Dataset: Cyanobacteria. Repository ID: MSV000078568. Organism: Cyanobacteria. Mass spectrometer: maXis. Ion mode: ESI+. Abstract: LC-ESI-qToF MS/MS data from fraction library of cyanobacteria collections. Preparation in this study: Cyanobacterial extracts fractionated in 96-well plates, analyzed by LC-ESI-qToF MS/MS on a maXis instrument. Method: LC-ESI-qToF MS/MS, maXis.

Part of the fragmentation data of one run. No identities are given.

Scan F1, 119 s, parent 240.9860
239.110 : 11
218.928 : 10
204.052 : 14
201.125 : 9
201.001 : 10
200.127 : 10
197.900 : 10
197.148 : 9
182.982 : 14
181.985 : 10
180.986 : 34
174.978 : 10
171.127 : 10
162.973 : 100
162.114 : 10
157.947 : 11
146.011 : 10
116.002 : 9

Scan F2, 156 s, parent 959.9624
959.963 : 100
958.003 : 16
941.500 : 4
929.062 : 3
910.968 : 3
886.906 : 3
883.921 : 3
880.906 : 4
880.817 : 3
875.732 : 3
843.930 : 3
825.954 : 3
798.299 : 3
787.812 : 3
776.755 : 3
716.703 : 3
671.010 : 3
667.313 : 4

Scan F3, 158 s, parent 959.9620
959.966 : 100
957.984 : 9
858.100 : 5
852.951 : 4
837.581 : 5
824.127 : 5
792.567 : 4
788.806 : 5
760.998 : 5
754.161 : 5
726.396 : 5
697.852 : 3
666.434 : 4
543.760 : 5
431.160 : 4
415.853 : 3
279.023 : 4
163.036 : 3

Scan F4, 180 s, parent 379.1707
379.172 : 100
377.158 : 42
363.182 : 13
361.161 : 27
345.169 : 48
334.126 : 13
333.126 : 31
315.116 : 16
303.108 : 14
301.145 : 14
288.166 : 12
275.125 : 22
262.117 : 12
220.106 : 12
207.105 : 13
203.104 : 19
179.070 : 12
121.064 : 13

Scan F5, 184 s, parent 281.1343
281.135 : 100
279.194 : 17
263.136 : 14
255.047 : 7
251.060 : 7
245.106 : 7
243.105 : 9
237.191 : 7
235.096 : 10
228.057 : 7
225.115 : 7
215.147 : 14
203.078 : 9
193.082 : 11
157.048 : 7
135.113 : 8
113.064 : 7
101.878 : 7

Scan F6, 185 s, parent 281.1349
281.134 : 100
279.192 : 10
279.119 : 12
278.827 : 7
270.255 : 7
254.066 : 7
239.088 : 9
238.103 : 7
231.074 : 7
223.095 : 8
205.124 : 7
193.079 : 7
191.064 : 7
180.011 : 7
169.081 : 7
165.127 : 11
149.026 : 7
147.045 : 7

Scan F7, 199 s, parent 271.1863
271.188 : 100
269.134 : 13
239.967 : 4
225.162 : 5
223.157 : 6
203.109 : 5
199.110 : 6
186.926 : 5
186.179 : 4
171.119 : 4
163.086 : 4
161.130 : 4
160.073 : 4
156.178 : 4
133.101 : 5
131.083 : 6
129.069 : 7
128.061 : 4

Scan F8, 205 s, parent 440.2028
440.205 : 100
437.251 : 12
412.224 : 10
388.242 : 11
370.078 : 10
354.013 : 10
336.085 : 11
299.225 : 10
288.118 : 10
268.067 : 11
245.072 : 12
237.041 : 10
219.051 : 11
214.040 : 13
183.028 : 12
165.072 : 11
146.100 : 10
133.101 : 10

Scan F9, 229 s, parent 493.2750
493.273 : 100
415.041 : 8
394.191 : 8
393.186 : 20
351.120 : 9
333.245 : 10
320.080 : 9
268.093 : 8
265.054 : 9
261.177 : 8
261.141 : 7
255.082 : 8
246.049 : 8
175.112 : 10
163.112 : 8
127.076 : 9
110.070 : 11
109.066 : 7

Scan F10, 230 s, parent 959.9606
959.963 : 14
957.998 : 9
929.534 : 12
894.134 : 10
732.901 : 10
597.307 : 9
593.233 : 10
588.250 : 10
549.166 : 9
502.244 : 10
499.219 : 11
499.068 : 10
494.276 : 28
493.276 : 100
393.184 : 10
377.366 : 10
278.092 : 9
158.112 : 10

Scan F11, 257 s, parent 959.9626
959.963 : 100
958.001 : 15
916.147 : 7
891.827 : 8
889.029 : 6
885.549 : 7
883.832 : 7
877.854 : 7
860.099 : 7
848.776 : 6
767.441 : 7
709.071 : 8
651.240 : 6
493.264 : 9
491.255 : 7
413.207 : 7
293.216 : 7
239.111 : 6

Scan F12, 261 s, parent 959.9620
959.962 : 100
958.007 : 17
957.941 : 6
957.468 : 6
912.344 : 6
903.707 : 6
803.075 : 7
765.936 : 7
756.611 : 6
746.391 : 7
684.118 : 7
519.141 : 6
474.248 : 6
410.226 : 6
395.485 : 6
381.075 : 7
366.221 : 6
282.354 : 8

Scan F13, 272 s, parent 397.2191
397.219 : 100
368.109 : 17
367.106 : 55
355.141 : 15
351.151 : 8
340.115 : 14
339.103 : 8
335.080 : 8
323.121 : 7
316.196 : 8
308.099 : 8
306.075 : 8
296.092 : 6
293.144 : 7
280.096 : 12
279.154 : 6
279.081 : 7
278.087 : 6

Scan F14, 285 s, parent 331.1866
331.188 : 89
329.071 : 21
302.159 : 11
291.929 : 12
285.146 : 17
252.880 : 12
246.118 : 28
245.114 : 100
219.094 : 16
205.086 : 60
204.112 : 26
203.140 : 13
203.103 : 11
193.084 : 15
173.093 : 41
166.128 : 11
164.082 : 21
133.061 : 14

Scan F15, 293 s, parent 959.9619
959.966 : 100
957.997 : 13
900.293 : 5
890.251 : 3
873.353 : 4
853.002 : 4
829.323 : 4
737.002 : 4
696.065 : 4
582.975 : 3
496.949 : 4
493.275 : 5
368.903 : 3
347.059 : 3
288.913 : 3
263.128 : 3
149.897 : 4
69.028 : 4

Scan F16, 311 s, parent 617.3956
483.127 : 10
441.107 : 9
333.199 : 14
332.187 : 16
331.185 : 100
329.069 : 10
326.180 : 10
319.297 : 10
314.189 : 11
313.178 : 9
309.198 : 32
286.193 : 9
230.080 : 11
229.081 : 20
159.037 : 9
146.028 : 11
126.827 : 9
116.992 : 9

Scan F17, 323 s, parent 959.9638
959.966 : 100
957.989 : 6
908.709 : 6
867.615 : 5
852.072 : 5
825.320 : 5
739.229 : 5
675.719 : 5
655.089 : 6
593.872 : 5
437.236 : 5
428.226 : 5
332.233 : 6
305.197 : 5
289.204 : 5
253.045 : 5
229.924 : 5
107.967 : 5

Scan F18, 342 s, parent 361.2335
361.235 : 100
359.221 : 29
359.143 : 8
339.140 : 8
328.224 : 10
321.159 : 8
313.181 : 9
297.224 : 8
295.162 : 8
271.247 : 8
261.025 : 8
254.859 : 8
245.939 : 8
226.949 : 12
177.128 : 8
158.970 : 8
151.098 : 8
134.102 : 8

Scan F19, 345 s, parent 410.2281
410.229 : 100
408.255 : 6
408.140 : 7
391.977 : 6
386.867 : 5
380.225 : 7
371.152 : 6
370.884 : 8
330.081 : 8
288.160 : 7
276.117 : 7
263.159 : 8
256.133 : 7
222.933 : 6
211.062 : 6
158.936 : 5
121.049 : 11
120.045 : 5

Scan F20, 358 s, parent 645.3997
645.403 : 15
550.743 : 10
549.893 : 9
351.187 : 12
336.221 : 20
335.221 : 100
333.175 : 9
331.189 : 13
319.211 : 11
318.218 : 14
317.209 : 22
249.074 : 9
247.128 : 59
235.126 : 9
231.069 : 8
211.060 : 8
160.103 : 9
113.130 : 8

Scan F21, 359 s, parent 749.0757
749.077 : 100
711.960 : 8
670.152 : 9
669.152 : 24
609.129 : 11
522.595 : 6
489.087 : 7
481.265 : 6
469.681 : 6
438.189 : 6
387.090 : 6
295.227 : 7
262.952 : 6
261.106 : 6
237.163 : 13
223.150 : 8
209.138 : 7
175.109 : 7

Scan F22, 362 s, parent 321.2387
321.239 : 100
314.856 : 6
304.158 : 5
303.219 : 6
301.218 : 7
278.999 : 6
246.077 : 7
208.100 : 7
207.098 : 19
191.141 : 6
183.964 : 5
183.028 : 6
181.151 : 5
167.109 : 6
165.159 : 6
162.992 : 6
133.096 : 6
57.038 : 7

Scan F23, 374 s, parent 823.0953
823.097 : 100
821.444 : 14
821.096 : 84
749.067 : 23
742.181 : 25
741.176 : 99
585.270 : 12
554.238 : 14
543.123 : 11
511.236 : 12
423.082 : 13
407.047 : 12
302.179 : 12
279.144 : 13
277.159 : 14
239.015 : 13
212.067 : 12
192.069 : 11

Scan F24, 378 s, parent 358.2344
358.237 : 100
355.279 : 1
343.221 : 1
328.698 : 1
323.364 : 1
289.922 : 1
269.109 : 1
261.106 : 1
257.115 : 2
255.094 : 1
244.935 : 1
220.936 : 2
211.008 : 1
195.107 : 1
189.992 : 1
163.112 : 1
146.951 : 2
108.104 : 1

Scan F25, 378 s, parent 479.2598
479.259 : 100
477.248 : 8
466.864 : 6
461.252 : 17
455.486 : 6
403.017 : 7
379.175 : 10
342.216 : 6
334.668 : 6
327.110 : 7
297.231 : 5
279.149 : 6
258.146 : 6
254.071 : 6
240.060 : 7
232.117 : 6
205.079 : 5
119.085 : 6

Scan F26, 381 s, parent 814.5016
712.339 : 6
703.331 : 7
639.991 : 6
495.163 : 6
480.265 : 13
479.260 : 46
462.242 : 9
461.253 : 9
420.191 : 6
379.178 : 6
360.256 : 8
359.247 : 18
358.234 : 100
342.211 : 6
341.204 : 16
341.115 : 6
245.149 : 6
236.095 : 6

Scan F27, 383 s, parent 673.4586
526.113 : 6
361.261 : 6
361.227 : 11
360.240 : 9
360.217 : 21
359.217 : 100
358.237 : 39
341.206 : 15
293.141 : 6
259.109 : 6
245.110 : 22
216.110 : 21
187.071 : 8
171.047 : 6
170.198 : 6
116.994 : 6
105.069 : 6
103.981 : 6

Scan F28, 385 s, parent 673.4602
396.867 : 13
392.276 : 10
382.234 : 10
367.105 : 9
361.219 : 19
360.220 : 22
359.216 : 100
358.236 : 74
341.205 : 24
326.234 : 11
319.211 : 10
257.111 : 23
246.902 : 11
245.112 : 24
240.097 : 10
227.813 : 13
163.030 : 10
135.120 : 10

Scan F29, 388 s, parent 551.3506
551.356 : 100
508.032 : 7
482.279 : 7
464.206 : 8
433.939 : 7
413.939 : 8
396.233 : 7
392.683 : 7
384.186 : 7
381.200 : 8
373.217 : 9
345.100 : 7
303.007 : 7
287.153 : 7
257.113 : 15
235.132 : 7
217.076 : 8
199.095 : 8

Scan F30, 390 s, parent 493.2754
493.277 : 100
491.249 : 5
475.271 : 7
449.177 : 7
394.194 : 6
369.263 : 8
369.171 : 5
359.215 : 8
349.120 : 5
342.209 : 6
341.207 : 17
337.021 : 6
333.236 : 7
299.197 : 6
259.132 : 5
254.079 : 6
199.072 : 5
181.153 : 5
